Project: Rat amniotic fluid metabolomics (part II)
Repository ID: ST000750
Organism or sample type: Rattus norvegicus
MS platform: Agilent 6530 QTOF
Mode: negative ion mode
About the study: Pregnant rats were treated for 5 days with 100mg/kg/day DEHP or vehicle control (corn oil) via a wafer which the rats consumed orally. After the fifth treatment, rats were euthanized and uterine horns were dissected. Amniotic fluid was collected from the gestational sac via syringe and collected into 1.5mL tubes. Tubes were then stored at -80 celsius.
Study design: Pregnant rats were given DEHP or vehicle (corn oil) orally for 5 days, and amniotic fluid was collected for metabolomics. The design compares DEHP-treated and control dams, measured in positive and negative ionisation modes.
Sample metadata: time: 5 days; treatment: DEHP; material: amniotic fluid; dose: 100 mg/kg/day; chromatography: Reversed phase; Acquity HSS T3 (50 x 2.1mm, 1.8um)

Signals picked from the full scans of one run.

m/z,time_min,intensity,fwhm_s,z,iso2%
605.050,8.48,1.0e3,3,-,-
405.091,8.49,4.3e3,10,1,-
476.096,8.49,3.1e3,9,-,-
441.123,8.49,2.1e3,8,-,-
844.218,8.49,1.9e3,8,-,-
773.217,8.49,1.6e3,8,-,-
479.111,8.50,1.3e3,9,-,-
744.243,8.51,1.2e3,5,2,-
876.154,8.51,9.7e2,7,1,46
391.140,8.51,4.7e3,6,1,-
445.060,8.51,2.1e3,6,-,-
547.166,8.51,1.4e3,5,1,-
383.282,8.51,1.3e3,6,-,-
791.199,8.51,1.2e3,6,1,-
729.232,8.51,9.8e2,5,-,-
508.062,8.51,9.6e2,5,1,-
569.146,8.52,4.0e3,6,1,-
507.973,8.52,3.1e3,4,1,28
693.610,8.52,3.1e3,5,-,-
505.977,8.52,2.8e3,4,1,-
443.104,8.52,2.3e3,6,-,-
831.226,8.52,2.1e3,6,1,-
435.164,8.52,1.7e3,8,1,-
755.247,8.52,1.7e3,4,-,-
143.087,8.52,1.6e3,5,-,-
347.307,8.52,1.5e3,6,-,-
239.144,8.53,4.9e3,6,1,-
283.134,8.53,2.2e3,6,-,-
894.310,8.54,3.6e3,5,2,-
415.128,8.54,2.4e3,9,-,-
783.223,8.54,1.5e3,6,-,-
710.251,8.54,1.4e3,5,2,-
779.243,8.54,1.3e3,8,1,-
765.200,8.54,1.3e3,7,-,-
471.008,8.54,1.3e3,6,1,64
833.203,8.54,1.2e3,6,-,-
895.817,8.54,1.0e3,5,-,-
459.124,8.55,1.0e3,9,-,-
221.133,8.55,1.0e3,6,-,-
565.987,8.55,1.0e3,6,-,-
843.216,8.56,4.3e3,8,-,-
491.062,8.56,1.3e3,7,-,-
477.095,8.56,1.2e3,7,-,-
739.232,8.56,1.0e3,7,2,-
404.097,8.56,3.0e3,10,-,-
771.217,8.56,2.5e3,8,1,-
543.080,8.57,4.9e3,6,1,10
465.067,8.57,2.8e3,9,-,-
549.096,8.57,2.1e3,6,1,-
849.227,8.57,1.5e3,9,1,-
467.066,8.57,9.8e2,7,-,-
533.055,8.58,1.3e3,6,-,-
611.064,8.59,1.7e3,6,1,-
539.065,8.59,1.1e3,6,-,-
471.079,8.60,3.5e3,5,1,-
157.086,8.61,9.9e2,6,-,-
159.102,8.62,1.3e3,5,-,-
269.009,8.64,1.4e3,11,-,-
161.047,8.70,1.1e3,20,-,-
304.080,8.72,1.5e3,6,-,-
359.124,8.80,9.5e2,3,-,-
310.930,8.81,2.1e3,26,-,-
230.956,8.86,9.8e2,18,-,-
152.979,8.87,1.0e3,43,-,-
235.925,8.91,1.1e3,43,-,-
717.292,8.93,4.1e3,3,1,15
473.096,8.93,2.9e3,5,1,45
785.275,8.93,1.6e3,4,1,-
551.112,8.93,1.2e3,6,1,-
348.318,8.93,1.0e3,5,-,-
477.108,8.94,5.0e3,5,1,8
545.096,8.94,2.7e3,5,1,-
467.081,8.94,1.4e3,5,-,-
613.081,8.94,1.2e3,5,-,-
535.068,8.94,1.0e3,5,-,-
393.158,8.95,9.6e2,6,-,-
310.933,8.96,1.5e3,6,-,-
130.963,9.14,1.2e3,43,-,-
378.917,9.16,1.2e3,129,-,-
248.961,9.17,1.8e3,47,-,-
363.181,9.17,1.0e3,5,-,-
256.954,9.18,1.0e3,19,-,-
197.022,9.19,1.1e3,65,-,-
157.011,9.20,1.1e3,86,-,-
230.955,9.25,1.1e3,38,-,-
355.056,9.26,1.5e3,5,-,-
365.086,9.27,3.9e3,6,1,-
427.055,9.27,1.2e3,5,-,-
159.103,9.31,1.2e3,6,-,-
213.016,9.37,1.4e3,6,-,-
232.915,9.39,1.9e3,78,-,-
345.134,9.42,1.5e3,6,1,-
146.937,9.48,1.1e3,20,-,-
347.148,9.51,1.0e3,4,-,-
159.102,9.53,2.7e3,6,-,-
130.962,9.55,1.3e3,6,-,-
417.119,9.56,2.9e3,5,1,-
170.943,9.57,9.9e2,29,-,-
235.925,9.67,1.4e3,43,-,-
130.962,9.77,1.4e3,21,-,-
256.955,9.77,1.0e3,40,-,-
178.977,9.79,1.4e3,6,-,-
230.956,9.82,1.1e3,12,-,-
215.032,9.83,1.0e3,36,-,-
300.902,9.84,1.1e3,107,-,-
178.975,9.92,1.8e3,83,-,-
178.977,9.95,1.5e3,3,-,-
235.928,9.95,1.3e3,5,-,-
161.043,9.95,1.0e3,7,-,-
213.022,9.95,1.0e3,26,-,-
325.177,9.96,1.5e3,4,-,-
335.206,9.97,1.0e3,5,-,-
130.960,9.98,1.4e3,23,-,-
497.334,9.99,1.2e3,5,1,-
338.029,10.07,1.0e3,6,-,-
113.989,10.07,9.7e2,6,-,-
238.931,10.13,9.8e2,33,-,-
145.086,10.14,1.3e3,7,-,-
956.975,10.15,1.3e3,13,-,-
256.954,10.25,9.5e2,29,-,-
230.955,10.27,1.1e3,25,-,-
248.962,10.28,2.1e3,84,-,-
372.901,10.33,1.1e3,140,-,-
178.975,10.34,1.7e3,48,-,-
210.041,10.39,2.1e3,6,-,-
130.961,10.39,1.7e3,15,-,-
868.396,10.40,1.1e3,5,2,-
207.836,10.45,1.2e3,88,-,-
300.902,10.47,1.0e3,39,-,-
304.914,10.52,1.9e3,131,-,-
146.937,10.55,9.5e2,29,-,-
215.032,10.56,9.8e2,18,-,-
152.979,10.56,9.3e2,41,-,-
255.067,10.60,3.6e3,5,-,-
130.961,10.61,1.2e3,6,-,-
261.037,10.61,1.1e3,6,-,-
265.851,10.66,1.0e3,20,-,-
175.959,10.67,1.1e3,99,-,-
363.181,10.75,1.3e3,5,-,-
162.839,10.76,1.2e3,53,-,-
209.078,10.77,1.6e3,7,-,-
219.848,10.81,1.0e3,12,-,-
130.959,10.82,1.6e3,24,-,-
235.925,10.86,1.4e3,102,-,-
248.962,10.87,2.2e3,28,-,-
130.957,10.87,1.3e3,6,-,-
239.902,10.88,1.2e3,29,-,-
159.102,10.92,1.1e3,6,-,-
239.901,10.96,9.3e2,15,-,-
353.154,10.98,9.8e2,4,-,-
257.820,10.99,9.4e2,13,-,-
136.864,11.01,9.9e2,21,-,-
130.955,11.02,1.3e3,8,-,-
170.944,11.03,1.2e3,11,-,-
256.953,11.04,9.7e2,9,-,-
178.975,11.09,2.1e3,51,-,-
171.102,11.10,3.2e3,8,1,-
215.033,11.12,9.4e2,36,-,-
134.866,11.14,2.4e3,283,-,-
378.918,11.16,1.2e3,26,-,-
265.851,11.19,9.2e2,8,-,-
239.904,11.20,1.0e3,27,-,-
294.886,11.21,9.5e2,13,-,-
378.914,11.25,1.0e3,5,-,-
152.978,11.27,1.1e3,2,-,-
219.847,11.27,1.0e3,57,-,-
146.937,11.32,1.2e3,71,-,-
265.851,11.35,9.9e2,7,-,-
207.931,11.41,1.7e3,338,-,-
136.864,11.42,1.1e3,28,-,-
310.931,11.42,2.4e3,148,-,-
239.902,11.43,9.9e2,12,-,-
304.914,11.45,2.1e3,160,-,-
256.954,11.46,1.0e3,30,-,-
230.956,11.47,1.0e3,45,-,-
600.391,11.54,4.5e3,6,1,43
213.082,11.59,1.4e3,6,-,-
160.841,11.68,1.6e3,29,-,-
159.102,11.73,3.0e3,6,-,-
136.863,11.78,9.6e2,26,-,-
265.851,11.87,1.1e3,16,-,-
152.979,11.88,1.2e3,43,-,-
175.960,11.88,9.4e2,3,-,-
232.916,11.88,1.9e3,60,-,-
359.126,11.91,2.9e3,5,1,-
347.150,11.94,3.7e3,5,1,-
300.901,11.94,1.1e3,57,-,-
130.956,11.95,1.7e3,75,-,-
170.942,11.99,9.8e2,23,-,-
255.822,11.99,9.6e2,55,-,-
207.837,12.05,1.1e3,37,-,-
144.924,12.06,9.2e2,12,-,-
215.869,12.08,1.1e3,60,-,-
140.986,12.09,4.3e3,640,-,-
178.975,12.09,1.8e3,30,-,-
175.961,12.13,1.0e3,5,-,-
256.955,12.14,1.0e3,23,-,-
265.851,12.18,9.3e2,20,-,-
178.972,12.20,1.5e3,4,-,-
221.946,12.22,2.0e3,120,-,-
